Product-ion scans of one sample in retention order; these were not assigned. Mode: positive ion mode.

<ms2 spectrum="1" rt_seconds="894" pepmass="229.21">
<x>213.7808 212.0783 211.1248 201.0038 187.0377 169.0291 161.0033 159.1536 150.9472 108.0807 105.0359 101.9237 88.0572 70.0085</x>
<relInt>16 15 100 51 31 18 65 25 56 99 12 17 48 13</relInt>
</ms2>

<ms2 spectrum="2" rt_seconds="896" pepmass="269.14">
<x>254.1298 253.0994 252.1536 251.2186 250.3138 241.0375 238.2913 225.1551 223.0609 213.2291 209.2099 201.1222 199.1902 195.0275</x>
<relInt>5 5 4 24 6 12 11 4 100 4 4 5 4 20</relInt>
</ms2>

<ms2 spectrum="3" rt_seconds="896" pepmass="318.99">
<x>303.9954 302.1831 301.1771 299.9045 291.2275 286.2272 283.0848 273.3159 258.9357 255.1510 204.1115 203.2009 187.8314 186.9092</x>
<relInt>10 7 44 6 6 29 7 16 12 100 23 8 21 26</relInt>
</ms2>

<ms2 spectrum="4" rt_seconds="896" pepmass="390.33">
<x>373.3977 372.2648 361.3592 358.1856 344.1532 340.0736 330.0037 322.0741 312.0339 246.1634 230.1711 228.2026 223.0846 214.1020</x>
<relInt>8 48 8 100 10 36 9 12 6 9 19 11 44 8</relInt>
</ms2>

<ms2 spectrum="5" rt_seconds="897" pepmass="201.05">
<x>183.0260 181.9356 172.9308 158.9638 155.1629 145.1218 108.1090</x>
<relInt>100 14 41 20 12 8 10</relInt>
</ms2>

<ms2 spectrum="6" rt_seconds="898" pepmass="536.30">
<x>518.4506 517.3974 500.3432 477.4887 476.1988 449.4637 448.1864 441.3506 440.2953 434.1882 412.3358 379.1134 276.0667 235.9872</x>
<relInt>11 12 8 9 71 23 100 15 48 11 18 21 10 13</relInt>
</ms2>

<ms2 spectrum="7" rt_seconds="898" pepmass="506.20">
<x>489.2427 488.2484 487.2983 474.0543 459.2600 449.4317 446.5121 433.2790 337.2172 301.9362 231.2754 230.1192 217.9701 182.8397</x>
<relInt>10 33 49 100 22 11 10 8 9 17 32 12 21 23</relInt>
</ms2>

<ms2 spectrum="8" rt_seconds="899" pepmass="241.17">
<x>230.8672 227.2625 226.0263 223.9995 223.1422 214.0236 212.9765 205.1264 197.1896 195.0915 188.2083 170.9946 163.0832 146.9773</x>
<relInt>13 9 36 13 100 14 53 34 8 17 14 25 12 19</relInt>
</ms2>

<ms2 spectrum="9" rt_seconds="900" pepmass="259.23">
<x>250.0359 248.7730 244.2205 241.0171 227.2396 217.0555 215.9247 199.1025 184.8827 174.9807 173.0400 170.9528 159.1209 88.0443</x>
<relInt>22 28 49 100 14 16 15 20 26 72 30 16 14 20</relInt>
</ms2>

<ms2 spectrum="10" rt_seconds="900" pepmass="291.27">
<x>276.2132 273.1095 263.1681 255.1720 247.1539 245.1584 234.9715 231.0026 216.9530 215.1746 213.1225 188.8790 165.1121 161.1297</x>
<relInt>9 100 7 35 7 68 25 6 12 21 15 7 8 7</relInt>
</ms2>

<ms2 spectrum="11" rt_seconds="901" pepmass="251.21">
<x>236.2903 233.1581 209.1313 205.1675 201.1512 195.2091 193.1168 189.1266 178.9867 167.1184 158.8956 151.0203 108.9058 94.9250</x>
<relInt>15 100 13 29 50 12 13 12 37 12 17 26 12 12</relInt>
</ms2>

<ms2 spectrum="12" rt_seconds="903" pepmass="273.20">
<x>255.3103 254.2710 247.8121 245.3071 236.9948 229.2134 212.9922 189.1359 172.9488 161.1021 157.1595 137.0314 104.0599 100.0324</x>
<relInt>68 73 4 9 5 4 21 10 6 4 9 5 7 100</relInt>
</ms2>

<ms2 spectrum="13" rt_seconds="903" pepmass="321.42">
<x>311.9248 304.1841 303.0308 293.2241 277.1373 275.2245 263.1567 261.2097 257.1639 255.1329 221.0356 191.1855 188.9746 149.0842</x>
<relInt>13 12 100 18 13 27 15 13 26 25 20 13 17 16</relInt>
</ms2>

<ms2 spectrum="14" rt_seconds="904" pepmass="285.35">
<x>274.8701 273.8468 268.2785 266.9883 256.9948 243.0725 240.1572 239.0013 223.0441 217.1859 215.0044 211.1455 149.1042 87.9626</x>
<relInt>12 23 15 100 77 19 13 31 26 41 15 14 14 15</relInt>
</ms2>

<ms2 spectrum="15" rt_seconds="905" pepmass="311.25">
<x>295.7692 293.2882 283.1217 276.2840 275.2063 271.2019 265.1840 255.0867 242.9033 239.1595 236.9774 196.8518 174.9680 142.9589</x>
<relInt>11 100 30 10 31 10 51 14 28 12 18 9 23 54</relInt>
</ms2>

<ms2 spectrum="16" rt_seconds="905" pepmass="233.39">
<x>217.1956 216.1262 215.0708 205.1568 191.1393 186.9493 177.0288 175.0903 173.0827 171.1701 162.8800 159.0714 136.9374 104.9906</x>
<relInt>34 19 100 31 33 37 35 19 38 18 17 13 13 13</relInt>
</ms2>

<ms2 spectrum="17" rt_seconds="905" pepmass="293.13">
<x>284.1671 275.2273 274.1884 269.8981 265.0706 249.2670 247.0812 235.1465 233.0202 220.2563 219.1997 208.0375 183.0600 179.0480</x>
<relInt>17 100 9 9 11 13 42 14 29 8 11 8 7 10</relInt>
</ms2>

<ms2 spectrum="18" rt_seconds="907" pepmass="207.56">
<x>192.0595 190.0908 189.0911 179.0269 164.9405 161.0016 151.0508 149.1033 147.1306 145.0060 137.1451 133.0916 122.9357 89.0390</x>
<relInt>11 13 100 34 67 33 96 22 21 23 11 61 13 21</relInt>
</ms2>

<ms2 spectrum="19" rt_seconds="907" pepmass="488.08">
<x>470.3275 469.1611 465.1906 463.9517 457.1433 455.4184 454.4859 443.8393 442.0079 441.1234 437.9164 429.0586 387.2667 231.2240</x>
<relInt>100 86 28 22 22 96 42 23 42 27 23 46 27 61</relInt>
</ms2>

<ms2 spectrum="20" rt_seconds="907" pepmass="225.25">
<x>210.1325 207.1880 201.9097 197.1189 189.0797 183.1318 178.9883 169.0230 167.0313 165.1651 155.1210 150.9497 137.0188 123.1359</x>
<relInt>12 100 27 21 15 17 54 15 13 12 10 12 8 10</relInt>
</ms2>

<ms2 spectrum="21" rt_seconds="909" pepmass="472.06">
<x>462.4183 454.3576 453.3624 443.2328 439.2695 433.4799 427.2838 425.1083 413.8308 413.2121 394.1481 326.1765 315.8828 276.9441</x>
<relInt>12 100 96 14 26 16 21 21 13 23 12 17 16 15</relInt>
</ms2>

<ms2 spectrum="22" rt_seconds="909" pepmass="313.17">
<x>295.1292 285.0922 269.2964 267.1974 245.3049 239.1152 204.9181 204.1790 187.0764 186.0467 179.0413 149.0625 101.9493 90.9860</x>
<relInt>43 47 9 25 10 10 100 20 21 8 8 48 14 17</relInt>
</ms2>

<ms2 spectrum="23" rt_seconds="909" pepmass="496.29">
<x>478.2607 477.2993 468.3730 467.4698 464.3368 459.2282 458.3237 450.2350 449.2283 441.3102 440.2824 431.2125 430.2442 294.1539</x>
<relInt>45 45 21 23 16 91 100 21 17 17 15 35 28 15</relInt>
</ms2>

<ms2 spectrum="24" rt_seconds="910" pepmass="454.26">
<x>422.1108 368.3392 339.0814 298.1166 262.0304 252.0694 243.9717 205.2138 201.0569 200.2123 183.0573 164.9990 155.0070 146.9460</x>
<relInt>100 12 8 53 7 14 24 13 13 12 19 7 8 8</relInt>
</ms2>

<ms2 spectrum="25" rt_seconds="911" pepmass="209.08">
<x>194.1331 191.1988 181.1543 173.0524 167.1154 163.1657 151.0951 149.0714 139.0297 135.0205 133.1037 120.9935 98.9899 95.0200</x>
<relInt>15 100 25 35 42 17 18 23 19 14 33 16 7 8</relInt>
</ms2>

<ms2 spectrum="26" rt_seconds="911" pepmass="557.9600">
<x>540.5482 539.3314 538.4097 530.2310 529.0807 526.2198 525.3900 512.1306 511.0597 483.7617 478.3138 450.3563 422.0704 420.7177</x>
<relInt>13 52 12 21 17 12 12 57 100 11 17 10 22 16</relInt>
</ms2>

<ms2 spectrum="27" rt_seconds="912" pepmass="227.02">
<x>209.0792 199.0065 191.1207 181.1600 174.9846 165.0881 158.9201 90.8703</x>
<relInt>15 4 4 5 3 5 100 16</relInt>
</ms2>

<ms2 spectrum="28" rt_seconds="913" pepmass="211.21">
<x>193.0250 183.1074 179.0951 177.0954 175.1826 168.9695 165.1837 159.0300 154.9614 148.9862 142.0115 137.1473 133.1007 122.9743</x>
<relInt>100 33 11 33 22 17 30 24 14 17 60 11 14 13</relInt>
</ms2>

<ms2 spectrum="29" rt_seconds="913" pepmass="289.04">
<x>278.9654 271.2374 245.2107 243.0905 242.0998 233.0805 231.1329 220.8622 215.2427 205.1204 177.0486 159.0942 118.9924 90.9745</x>
<relInt>11 50 7 16 22 9 18 100 10 14 14 12 10 10</relInt>
</ms2>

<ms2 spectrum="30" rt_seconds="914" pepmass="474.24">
<x>456.2378 455.2890 446.3269 442.3231 441.1992 423.2403 369.3282 330.0439 328.1505 289.3014 224.0091 223.1474 219.9501 218.0514</x>
<relInt>100 84 11 57 80 27 11 10 11 13 10 43 16 20</relInt>
</ms2>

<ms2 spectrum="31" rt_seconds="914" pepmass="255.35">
<x>248.0708 246.8910 240.9720 238.7860 236.9164 227.2736 223.1722 213.1443 209.1127 205.2579 203.0522 199.0449 147.1456 88.0536</x>
<relInt>29 41 24 18 87 29 18 27 25 74 100 19 21 26</relInt>
</ms2>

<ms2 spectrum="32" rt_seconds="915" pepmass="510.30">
<x>492.2898 478.3696 474.3243 446.1271 378.0505 363.9687 324.1687</x>
<relInt>100 3 11 4 7 8 9</relInt>
</ms2>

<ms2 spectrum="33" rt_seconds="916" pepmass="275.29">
<x>257.2357 239.2499 231.1684 219.2616 217.1773 215.1103 213.1555 201.1520 199.2436 191.2304 183.1367 175.1380 173.1374 133.0653</x>
<relInt>100 37 9 10 36 23 9 15 16 13 17 13 59 9</relInt>
</ms2>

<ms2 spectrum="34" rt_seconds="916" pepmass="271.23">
<x>256.2281 254.1775 253.0653 242.9959 240.2368 228.0907 226.1523 224.9889 202.9151 201.2513 183.1557 173.9984 134.9225 95.1341</x>
<relInt>70 16 51 100 6 20 81 8 11 12 9 6 28 5</relInt>
</ms2>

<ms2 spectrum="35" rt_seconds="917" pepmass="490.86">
<x>473.3863 472.2625 462.2543 447.5459 446.1954 444.1921 442.2195 384.8222 383.2208 278.2111</x>
<relInt>12 16 3 6 100 4 5 6 4 20</relInt>
</ms2>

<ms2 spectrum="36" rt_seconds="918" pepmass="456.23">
<x>438.2816 424.1006 423.3031 300.1135 298.9029 298.1742 243.9895 205.1293 203.0227 201.9220 185.0146 182.9930 165.0043 147.0768</x>
<relInt>23 100 46 70 20 17 23 17 19 12 21 17 15 15</relInt>
</ms2>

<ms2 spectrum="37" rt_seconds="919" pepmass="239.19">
<x>225.0750 222.8447 221.0089 211.2561 210.1515 207.0694 197.0708 193.0430 183.2102 179.0202 168.9696 163.0903 147.1020 133.0955</x>
<relInt>19 14 100 31 16 23 41 27 38 17 14 26 15 26</relInt>
</ms2>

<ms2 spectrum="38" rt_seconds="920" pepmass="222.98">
<x>208.1065 205.0488 181.1335 177.0729 167.1530 165.0594 153.0833 152.1204 151.1976 150.0685 149.1398 139.0823 135.1662 121.0852</x>
<relInt>8 42 11 100 11 4 8 14 16 4 9 4 3 6</relInt>
</ms2>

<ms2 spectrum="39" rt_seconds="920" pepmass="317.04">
<x>299.1870 298.1740 288.8516 287.9869 285.1776 280.3091 271.2491 270.1583 261.1625 259.1749 257.1543 245.1855 243.0849 118.9281</x>
<relInt>100 81 17 17 13 14 57 22 21 28 18 28 41 15</relInt>
</ms2>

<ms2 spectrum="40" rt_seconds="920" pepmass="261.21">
<x>259.2968 252.2696 246.2206 243.1363 232.9601 222.9613 219.0560 201.2571 199.1969 192.9857 187.1882 176.9982 174.9745 166.9409</x>
<relInt>12 11 20 100 19 16 11 12 12 13 14 13 15 15</relInt>
</ms2>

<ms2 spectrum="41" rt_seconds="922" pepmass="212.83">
<x>198.1651 195.0530 194.0757 185.1762 184.1636 177.0220 171.0539 170.0785 166.1109 156.9519 155.8390 142.9467 135.0859 83.1085</x>
<relInt>32 100 96 32 52 17 44 32 20 49 37 25 16 19</relInt>
</ms2>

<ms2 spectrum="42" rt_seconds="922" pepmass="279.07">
<x>277.1585 269.7970 268.8182 261.0718 247.1004 233.2448 221.0991 219.2115 218.2740 207.0442 204.9890 181.0934 167.0190 148.9800</x>
<relInt>6 15 9 24 4 8 5 6 4 6 100 3 6 37</relInt>
</ms2>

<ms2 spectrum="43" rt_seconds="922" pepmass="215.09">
<x>206.8454 200.0165 197.0562 190.9384 187.1552 185.1477 182.0489 171.1078 168.9403 146.8624 145.0703 123.1442 119.0225 95.0915</x>
<relInt>7 22 88 10 100 12 15 17 12 8 16 15 11 10</relInt>
</ms2>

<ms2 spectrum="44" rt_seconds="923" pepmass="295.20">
<x>277.1870 271.7290 262.1468 251.0786 249.1405 245.3044 235.2463 226.8444 223.1293 221.0782 206.9572 165.1485 158.8753 91.0139</x>
<relInt>46 11 9 14 35 10 9 100 13 9 21 10 95 18</relInt>
</ms2>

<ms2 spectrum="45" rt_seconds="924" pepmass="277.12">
<x>267.8207 259.1641 257.9924 256.2421 241.1763 235.2315 230.8080 219.0061 202.1650 184.1740 183.2308 175.1316 174.0834 149.0757</x>
<relInt>13 73 100 14 14 11 13 13 11 19 11 17 32 22</relInt>
</ms2>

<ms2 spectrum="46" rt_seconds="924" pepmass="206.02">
<x>188.0501 187.0858 178.1195 177.0340 165.8863 162.9911 161.2080 150.1443 149.1203 136.0398 135.0626 133.0106 121.0515 107.0339</x>
<relInt>13 16 22 100 4 39 5 5 20 12 16 4 6 5</relInt>
</ms2>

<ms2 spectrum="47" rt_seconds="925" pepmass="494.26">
<x>477.4892 476.2875 466.4852 464.3204 462.4778 458.3741 449.1907 448.1935 440.3758 430.2818 412.2759 379.2299 368.1199</x>
<relInt>3 100 8 6 4 33 11 12 9 8 5 12 25</relInt>
</ms2>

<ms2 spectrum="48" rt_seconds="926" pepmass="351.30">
<x>342.8444 333.2145 307.2154 305.2176 293.9181 291.2365 277.2075 272.9539 267.2452 265.9659 265.1735 247.1416 240.7813 232.1774</x>
<relInt>16 100 14 27 28 20 50 31 34 15 20 16 25 17</relInt>
</ms2>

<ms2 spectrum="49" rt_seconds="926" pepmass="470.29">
<x>452.3468 451.4160 438.1665 437.4294 436.2766 426.1625 420.0375 411.4835 392.2706 385.1290 382.2481 367.4551 337.2849 284.1618</x>
<relInt>70 65 100 48 23 17 31 15 25 19 21 22 11 15</relInt>
</ms2>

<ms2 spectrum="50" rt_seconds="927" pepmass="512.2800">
<x>494.1918 493.2419 484.2207 480.2467 479.2012 475.2693 474.2405 465.0857 447.3188 370.1772 369.0544 352.1711 324.8338 293.1886</x>
<relInt>100 85 19 76 74 36 57 12 11 30 14 13 10 13</relInt>
</ms2>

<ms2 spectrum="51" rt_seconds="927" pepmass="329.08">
<x>319.2785 311.1849 310.2118 300.7265 297.3073 296.1757 283.0800 278.0408 258.0235 252.8074 250.8576 229.1299 202.9846 174.9472</x>
<relInt>8 38 31 16 16 100 11 6 6 38 27 9 6 10</relInt>
</ms2>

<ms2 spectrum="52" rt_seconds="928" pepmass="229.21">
<x>212.0787 211.1848 201.2207 193.9180 192.8965 187.1725 183.0797 172.9581 171.1527 160.8819 151.0039 107.9958 105.0997 88.0624</x>
<relInt>15 79 31 11 14 23 32 34 12 49 66 100 12 35</relInt>
</ms2>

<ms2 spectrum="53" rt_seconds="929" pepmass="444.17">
<x>435.9163 426.1806 425.1716 408.2978 400.4911 399.2140 396.0073 394.1883 386.3521 358.1929 329.2606 262.2482 240.2709 219.9811</x>
<relInt>14 72 100 24 20 37 23 25 19 22 29 24 20 16</relInt>
</ms2>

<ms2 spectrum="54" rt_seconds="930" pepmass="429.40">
<x>397.3209 388.2809 387.3188</x>
<relInt>11 18 100</relInt>
</ms2>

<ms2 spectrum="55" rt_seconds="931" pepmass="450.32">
<x>432.3221 422.2584 414.1440 404.1476 396.3837 386.2959 335.1392 251.1940 232.1205 204.9180 203.9250</x>
<relInt>19 28 100 8 11 31 19 9 7 6 12</relInt>
</ms2>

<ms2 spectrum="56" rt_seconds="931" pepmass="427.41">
<x>409.1897 381.1021 358.8298 315.2201 301.1694 281.9973 266.0539 252.1300 238.0270</x>
<relInt>8 7 3 9 4 4 56 100 21</relInt>
</ms2>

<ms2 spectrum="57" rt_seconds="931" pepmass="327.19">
<x>318.1451 310.0703 309.1541 308.2712 299.0287 281.1545 279.8133 259.1688 256.9176 250.8026 233.0358 174.8635 138.1681 98.9809</x>
<relInt>10 7 18 8 7 13 9 11 10 100 16 22 7 10</relInt>
</ms2>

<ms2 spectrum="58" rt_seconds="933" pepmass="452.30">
<x>434.2675 433.2675 424.3344 423.2942 415.2389 414.2773 406.1564 396.1296 387.3968 386.2232 337.1138 336.3381 251.2164 203.9326</x>
<relInt>19 16 29 20 92 100 19 16 25 29 21 19 12 15</relInt>
</ms2>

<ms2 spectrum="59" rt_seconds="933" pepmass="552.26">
<x>534.3397 533.1542 520.2369 506.2694 504.2003 491.1357 490.2482 476.2769 462.2738 460.2308 446.3850 341.0613 326.2656 325.2010</x>
<relInt>68 59 16 20 26 11 12 38 14 55 22 14 19 100</relInt>
</ms2>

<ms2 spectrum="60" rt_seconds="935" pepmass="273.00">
<x>258.2731 257.1355 256.1969 255.2827 254.2390 243.2204 231.2587 229.1663 227.2221 216.2556 213.1534 198.0809 175.1455 100.0524</x>
<relInt>5 12 7 57 100 5 11 13 28 5 8 7 5 80</relInt>
</ms2>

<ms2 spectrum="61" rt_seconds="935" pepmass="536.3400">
<x>517.3469 508.2926 500.3262 477.2899 476.3010 458.2970 449.2471 448.2899 441.4102 440.3139 439.3549 434.2026 412.4932 379.1862</x>
<relInt>15 7 13 13 63 12 22 100 8 48 8 24 12 16</relInt>
</ms2>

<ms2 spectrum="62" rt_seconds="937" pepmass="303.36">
<x>285.9482 285.0486 271.3011 267.1059 259.0443 255.1897 247.0333 245.0722 233.2336 232.0113 231.1362 230.1418 229.2154 181.1130</x>
<relInt>11 100 6 9 7 7 9 10 12 7 11 7 36 9</relInt>
</ms2>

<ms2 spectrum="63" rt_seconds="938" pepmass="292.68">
<x>283.9153 275.9545 275.2347 274.0348 265.0525 263.8995 256.1245 235.0080 231.8700 224.9367 221.2432 204.9214 108.0151 92.8879</x>
<relInt>18 17 100 24 25 19 30 29 22 22 81 18 20 32</relInt>
</ms2>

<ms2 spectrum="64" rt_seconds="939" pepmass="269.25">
<x>251.1515 242.1020 241.1881 237.1891 233.0260 223.0095 219.1207 217.1918 212.9365 209.0643 207.1898 198.9038 194.8723 148.9719</x>
<relInt>100 18 21 16 22 57 13 15 38 21 13 12 32 13</relInt>
</ms2>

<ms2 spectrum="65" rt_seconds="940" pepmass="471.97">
<x>454.3348 453.2866 440.5233 439.8180 438.3853 429.9762 422.0356 393.1492 326.0642 312.1796 310.1612 266.0045 252.0984 223.2223</x>
<relInt>24 38 13 100 14 18 18 20 17 12 25 18 49 15</relInt>
</ms2>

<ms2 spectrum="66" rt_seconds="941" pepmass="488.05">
<x>472.5222 470.7111 470.0465 469.2655 451.3564 443.9803 442.2910 413.1985 407.4633 359.2654 353.0115 349.2492 328.3777 231.1771</x>
<relInt>23 33 66 100 64 31 35 33 26 23 29 31 26 31</relInt>
</ms2>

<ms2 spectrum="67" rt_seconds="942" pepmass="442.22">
<x>431.3974 424.3390 423.6618 368.3911 357.3508 347.0567 327.1807 261.9201 236.1604 218.0280 207.2001 200.0921 168.0955 162.9970</x>
<relInt>8 100 35 7 12 8 19 17 54 34 19 14 8 14</relInt>
</ms2>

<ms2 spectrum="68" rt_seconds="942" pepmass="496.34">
<x>478.2608 477.4604 468.3068 460.2984 459.5466 458.2718 450.2493 449.2632 442.4430 432.4531 381.2553 370.1855 338.1733 294.0801</x>
<relInt>100 35 12 26 20 25 16 6 12 14 23 15 7 11</relInt>
</ms2>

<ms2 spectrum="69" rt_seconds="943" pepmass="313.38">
<x>304.8610 304.1814 295.0105 285.1919 268.2976 266.9111 245.2996 204.8227 204.1509 148.9469 144.9154 137.9654 102.0772 90.9700</x>
<relInt>8 8 35 7 7 16 11 100 15 35 15 11 9 12</relInt>
</ms2>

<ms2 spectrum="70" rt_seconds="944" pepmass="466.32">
<x>448.3246 447.2242 438.2937 430.3493 429.3721 428.3004 420.4143 410.1924 401.2489 400.2597 338.1243 337.2854 336.1570 264.2496</x>
<relInt>6 4 8 3 15 19 3 3 6 10 100 57 22 4</relInt>
</ms2>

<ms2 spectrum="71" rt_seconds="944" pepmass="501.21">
<x>488.6770 486.2393 483.2644 482.2224 471.3094 468.1529 454.2889 443.1685 428.3375 427.4048 369.3025 359.4033 320.1480 174.0803</x>
<relInt>19 15 29 100 32 30 17 19 18 17 19 22 15 18</relInt>
</ms2>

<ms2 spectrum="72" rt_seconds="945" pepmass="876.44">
<x>859.6545 857.3777 839.0221 789.4730 787.3978 763.7278 695.2269 583.4560 569.4775 567.5476 566.8658 565.3440 551.4631 549.5317</x>
<relInt>29 58 28 39 20 22 26 45 23 69 79 53 100 91</relInt>
</ms2>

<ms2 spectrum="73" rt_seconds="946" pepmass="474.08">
<x>456.2640 455.1980 442.1432 441.1709 440.3972 424.2088 423.0612 387.3547 313.0778 224.1477 223.1235 220.0857 218.9263 217.9355</x>
<relInt>11 23 23 100 8 10 23 8 11 17 19 7 10 11</relInt>
</ms2>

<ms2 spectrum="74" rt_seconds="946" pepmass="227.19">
<x>209.0353 198.9084 181.1012 158.8699 148.8874 90.9698</x>
<relInt>21 4 6 100 4 17</relInt>
</ms2>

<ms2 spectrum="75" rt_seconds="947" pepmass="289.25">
<x>271.1657 247.1448 245.1762 243.0658 228.9794 224.9861 220.8603 217.1660 215.0023 205.1241 201.0920 176.8574 161.1678 159.0648</x>
<relInt>100 15 9 62 10 11 51 21 12 27 9 20 10 17</relInt>
</ms2>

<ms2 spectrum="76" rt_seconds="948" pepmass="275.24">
<x>257.2955 247.0728 239.1876 231.0243 217.1954 201.0683 191.1169 187.0694 183.2142 175.1459 173.2147 157.0561 147.1031 133.0597</x>
<relInt>100 22 46 26 25 18 35 26 23 19 68 20 19 15</relInt>
</ms2>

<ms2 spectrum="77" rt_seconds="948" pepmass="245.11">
<x>229.8317 227.1870 216.9472 214.7790 204.2358 199.0949 189.9531 189.0122 185.9632 170.9736 150.9684 149.1857 119.0906 109.0164</x>
<relInt>44 100 15 10 18 43 10 12 9 17 50 9 9 13</relInt>
</ms2>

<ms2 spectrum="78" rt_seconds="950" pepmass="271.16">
<x>256.2850 253.1784 243.2191 227.2638 226.2318 202.7878 201.1416 200.2328 182.8996 148.9101 147.0607 134.9971 100.0908 88.1176</x>
<relInt>12 100 17 13 23 22 17 13 14 12 11 60 13 20</relInt>
</ms2>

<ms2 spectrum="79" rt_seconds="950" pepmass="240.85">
<x>232.2683 230.9232 229.8072 226.2354 222.9788 221.8655 213.0561 194.0181 193.2159 192.1671 162.9373 162.0419 161.0677 104.8813</x>
<relInt>12 34 14 9 17 52 13 15 16 9 11 100 66 8</relInt>
</ms2>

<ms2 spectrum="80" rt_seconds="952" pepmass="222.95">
<x>205.2038 204.1948 195.0847 194.0136 186.9740 181.1433 180.1316 177.0155 166.9796 162.9319 162.0069 148.9874 134.1045 133.1442</x>
<relInt>59 17 27 11 13 20 15 99 17 36 100 13 10 10</relInt>
</ms2>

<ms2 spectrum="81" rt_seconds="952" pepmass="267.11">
<x>262.1674 248.0041 239.2309 221.1665 217.1505 211.2272 206.9339 199.9902 194.2282 189.0817 178.9640 155.1080 149.0068 147.1241</x>
<relInt>37 71 100 78 96 61 51 35 38 75 30 30 43 41</relInt>
</ms2>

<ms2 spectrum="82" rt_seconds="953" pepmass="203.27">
<x>190.8246 185.2042 175.0329 161.1521 158.9930 157.1528 147.1081 135.0491 133.0968 123.1293 119.0298 109.0950 104.9156 94.9674</x>
<relInt>13 26 30 65 13 12 100 17 45 9 46 21 18 17</relInt>
</ms2>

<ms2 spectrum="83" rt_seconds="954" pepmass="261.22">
<x>246.0077 245.2162 243.2374 234.2538 233.1000 219.2363 217.0869 204.2541 201.2046 173.0602 163.0489 161.0357 159.0377 133.0817</x>
<relInt>100 43 52 67 25 49 30 39 24 28 55 22 54 21</relInt>
</ms2>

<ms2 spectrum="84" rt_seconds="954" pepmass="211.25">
<x>193.0939 182.9989 177.1998 175.0715 169.1118 164.9825 158.9941 154.8389 150.9913 149.0289 147.0766 142.0969 139.1327 95.1243</x>
<relInt>100 56 16 16 14 46 17 11 14 18 11 79 14 17</relInt>
</ms2>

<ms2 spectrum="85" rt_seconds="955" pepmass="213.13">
<x>194.9782 185.1118 177.1655 171.1190 169.1800 166.9543 156.9530 135.1389 121.0321 109.1096 107.0421 96.8552 95.0946 81.0316</x>
<relInt>92 34 100 41 9 76 40 39 56 10 29 11 70 23</relInt>
</ms2>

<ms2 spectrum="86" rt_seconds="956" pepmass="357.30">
<x>339.3417 311.2583 289.0706 220.8639 196.0484 182.1720 141.0650 138.0419</x>
<relInt>3 7 22 5 11 100 11 5</relInt>
</ms2>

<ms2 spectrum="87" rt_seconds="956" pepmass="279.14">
<x>269.8705 250.9878 243.2494 233.1117 219.2555 206.9039 204.8084 204.1812 149.0175</x>
<relInt>6 8 3 7 5 5 100 21 21</relInt>
</ms2>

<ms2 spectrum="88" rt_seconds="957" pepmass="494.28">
<x>476.3984 475.2547 466.2919 462.2276 461.2593 458.2612 448.2988 440.3605 430.3313 282.1665 276.2130 246.0750 239.9547 203.8912</x>
<relInt>46 19 21 9 12 100 10 10 17 75 9 12 32 14</relInt>
</ms2>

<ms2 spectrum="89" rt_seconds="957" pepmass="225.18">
<x>207.0871 201.7855 197.0734 195.1075 189.1352 183.1853 178.9557 164.9958 151.1537 147.0986 140.8793 137.1368 123.1394 100.0300</x>
<relInt>100 11 30 18 22 9 18 8 9 9 7 8 16 7</relInt>
</ms2>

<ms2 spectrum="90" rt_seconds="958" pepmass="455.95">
<x>446.4908 439.1499 438.4930 422.6938 420.0985 411.2213 410.2117 375.2340 359.2103 356.8393 312.8702 312.1517 250.0664 218.9953</x>
<relInt>24 22 48 23 22 37 56 56 22 24 100 39 25 24</relInt>
</ms2>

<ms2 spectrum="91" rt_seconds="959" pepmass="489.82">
<x>472.3180 471.3804 462.1053 457.2245 444.7206 443.2264 420.8503 418.0296 416.4789 390.9530 329.3130 322.0659 311.9926 206.0199</x>
<relInt>48 100 28 68 32 53 41 34 29 65 41 28 28 32</relInt>
</ms2>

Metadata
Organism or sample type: Okeania hirsuta
Study: Cyanobacteria, Okeania hirsuta
